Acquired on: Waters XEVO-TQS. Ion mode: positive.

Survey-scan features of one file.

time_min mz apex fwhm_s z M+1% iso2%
4.20 182.862 2.5e6 14 - - -
4.20 132.721 1.9e6 14 - - -
4.20 235.627 1.8e6 14 - - -
4.20 389.363 1.7e6 20 - - -
4.23 170.823 4.5e6 110 - - -
4.23 183.054 3.1e6 12 - - -
4.23 149.627 3.0e6 71 - - -
4.23 182.798 2.2e6 18 - - -
4.27 222.884 2.6e6 47 - - -
4.27 198.999 2.6e6 22 - - -
4.27 386.994 2.5e6 24 - - -
4.30 372.908 2.4e6 12 - - -
4.30 199.127 2.0e6 16 - - -
4.30 194.581 1.9e6 10 - - -
4.33 239.085 2.4e6 35 - - -
4.33 194.645 2.3e6 94 - - -
4.33 134.258 2.3e6 27 - - -
4.33 220.707 2.3e6 12 - - -
4.33 160.449 2.0e6 31 - - -
4.37 292.615 2.8e6 31 - - -
4.37 113.637 2.5e6 43 - - -
4.37 386.930 2.2e6 31 - - -
4.37 113.317 2.2e6 16 - - -
4.37 282.691 1.7e6 20 - - -
4.40 101.277 3.4e6 69 - - -
4.40 179.276 3.0e6 37 - - -
4.40 199.063 2.8e6 51 - - -
4.40 281.026 2.5e6 20 - - -
4.40 173.129 2.2e6 20 - - -
4.44 238.893 2.7e6 47 - - -
4.44 121.898 2.4e6 14 - - -
4.44 171.464 2.1e6 10 - - -
4.44 281.218 2.0e6 8 - - -
4.47 195.285 3.0e6 92 - - -
4.47 283.139 2.7e6 24 - - -
4.47 250.803 2.6e6 22 - - -
4.47 194.773 2.4e6 29 - - -
4.47 453.004 2.3e6 33 - - -
4.47 177.355 2.3e6 24 - - -
4.47 177.291 2.1e6 22 - - -
4.47 134.322 1.6e6 14 - - -
4.47 116.070 1.4e6 14 - - -
4.50 222.820 3.5e6 39 - - -
4.50 453.260 2.6e6 16 - - -
4.50 283.075 2.2e6 33 - - -
4.50 223.653 2.2e6 41 - - -
4.50 453.132 2.1e6 20 - - -
4.50 99.484 2.1e6 18 - - -
4.50 348.961 2.0e6 24 - - -
4.50 113.253 2.0e6 37 - - -
4.54 283.267 3.0e6 24 - - -
4.54 148.602 3.0e6 16 - - -
4.54 193.684 2.7e6 39 - - -
4.54 128.430 2.7e6 14 - - -
4.54 338.461 2.6e6 24 - - -
4.54 178.892 2.5e6 61 - - -
4.54 100.701 2.2e6 41 - - -
4.54 194.709 2.1e6 12 - - -
4.54 373.100 1.8e6 24 - - -
4.57 179.789 3.5e6 16 - - -
4.57 101.085 3.3e6 27 - - -
4.57 133.745 2.9e6 33 - - -
4.57 122.026 2.3e6 33 - - -
4.57 238.765 2.2e6 67 - - -
4.57 157.888 1.9e6 20 - - -
4.61 453.196 2.9e6 43 - - -
4.61 117.671 2.8e6 77 - - -
4.61 226.598 2.6e6 14 - - -
4.64 177.611 7.5e6 114 - - -
4.64 177.163 4.4e6 61 - - -
4.64 221.219 3.2e6 33 - - -
4.64 338.333 3.1e6 12 - - -
4.67 68.680 7.0e6 167 - - -
4.67 220.963 3.2e6 29 - - -
4.67 224.229 3.1e6 57 - - -
4.67 170.631 3.0e6 102 - - -
4.67 292.551 2.5e6 16 - - -
4.67 239.405 2.1e6 29 - - -
4.71 165.060 1.0e7 8 - - -
4.71 160.770 8.7e6 10 - - -
4.71 164.612 8.7e6 10 - - -
4.71 160.834 8.7e6 8 - - -
4.71 160.706 7.8e6 12 - - -
4.71 161.090 7.5e6 14 - - -
4.71 161.026 7.4e6 10 - - -
4.71 161.154 7.3e6 12 - - -
4.71 101.213 3.5e6 41 - - -
4.71 134.002 3.4e6 16 - - -
4.71 133.938 3.3e6 88 - - -
4.71 147.322 3.2e6 71 - - -
4.71 223.012 2.7e6 86 - - -
4.71 133.617 2.7e6 29 - - -
4.71 195.349 2.6e6 20 - - -
4.71 227.559 2.6e6 18 - - -
4.71 453.388 2.6e6 37 - - -
4.71 453.324 2.5e6 20 - - -
4.71 282.947 2.3e6 20 - - -
4.71 148.538 2.3e6 71 - - -
4.71 165.764 2.2e6 14 - - -
4.74 87.508 3.2e6 65 - - -
